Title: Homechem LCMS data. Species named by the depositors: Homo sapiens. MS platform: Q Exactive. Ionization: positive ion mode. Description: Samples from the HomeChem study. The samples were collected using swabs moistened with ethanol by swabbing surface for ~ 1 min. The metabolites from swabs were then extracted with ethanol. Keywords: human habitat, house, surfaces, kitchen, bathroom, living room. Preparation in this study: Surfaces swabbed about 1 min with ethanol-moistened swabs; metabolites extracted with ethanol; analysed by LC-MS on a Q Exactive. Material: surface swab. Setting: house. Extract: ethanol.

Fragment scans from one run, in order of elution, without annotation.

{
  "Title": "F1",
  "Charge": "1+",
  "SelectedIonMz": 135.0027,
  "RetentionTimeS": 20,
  "ms2": [[135.003, 100], [125.953, 18], [123.023, 1], [121.035, 1], [121.027, 7], [121.019, 1], [120.948, 1], [117.110, 1], [117.039, 1], [117.021, 2], [116.997, 3], [116.985, 1], [115.023, 1], [111.938, 2], [107.943, 1], [107.000, 1], [105.021, 4], [104.993, 1], [103.095, 2], [103.024, 4], [103.018, 1], [102.970, 2], [102.938, 8], [98.976, 1], [91.095, 1], [89.079, 1], [84.960, 5], [84.927, 23]]
}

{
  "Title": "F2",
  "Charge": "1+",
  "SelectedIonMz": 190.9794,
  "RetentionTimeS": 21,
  "ms2": [[177.024, 23], [173.040, 21], [172.954, 7], [167.963, 21], [163.065, 11], [163.028, 9], [162.031, 7], [159.014, 9], [149.953, 24], [149.031, 15], [149.012, 10], [146.946, 41], [145.046, 14], [145.035, 10], [144.020, 14], [137.041, 5], [137.012, 9], [133.035, 5], [131.019, 50], [128.964, 87], [119.030, 10], [119.019, 5], [119.002, 12], [116.026, 5], [105.963, 100], [100.991, 7], [85.959, 8], [79.021, 19]]
}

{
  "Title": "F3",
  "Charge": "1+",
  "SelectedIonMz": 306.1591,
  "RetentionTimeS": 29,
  "ms2": [[288.147, 58], [262.105, 51], [238.990, 100], [174.075, 57], [173.082, 45], [162.113, 59], [161.093, 44], [155.070, 55], [137.060, 73], [132.066, 63], [125.059, 45], [122.081, 62], [121.958, 55], [116.071, 43], [114.055, 94], [113.060, 45], [111.044, 67], [109.065, 68], [104.070, 84], [102.055, 60], [98.060, 52], [97.065, 54], [95.049, 72], [88.039, 43], [87.044, 45], [86.097, 64], [85.028, 50], [84.045, 55]]
}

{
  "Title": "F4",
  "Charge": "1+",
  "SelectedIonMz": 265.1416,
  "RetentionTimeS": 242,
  "ms2": [[265.142, 100], [247.169, 23], [219.138, 12], [207.136, 11], [205.122, 16], [177.127, 12], [163.112, 12], [161.096, 17], [159.117, 18], [149.096, 17], [145.101, 15], [137.096, 27], [135.117, 15], [135.080, 12], [133.101, 15], [123.080, 30], [121.101, 23], [121.065, 12], [119.085, 20], [111.080, 12], [109.101, 18], [109.065, 27], [107.086, 24], [101.060, 18], [95.086, 22], [95.049, 12], [93.070, 18], [81.070, 15]]
}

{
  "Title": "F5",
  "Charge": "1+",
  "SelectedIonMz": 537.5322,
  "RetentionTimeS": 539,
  "ms2": [[537.532, 5], [299.306, 12], [282.279, 100], [281.295, 26]]
}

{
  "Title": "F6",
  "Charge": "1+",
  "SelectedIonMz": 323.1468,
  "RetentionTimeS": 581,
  "ms2": [[323.148, 100], [265.105, 37], [235.131, 15], [219.100, 4], [218.842, 4], [209.079, 7], [177.089, 11], [164.040, 6], [159.210, 5], [87.025, 5]]
}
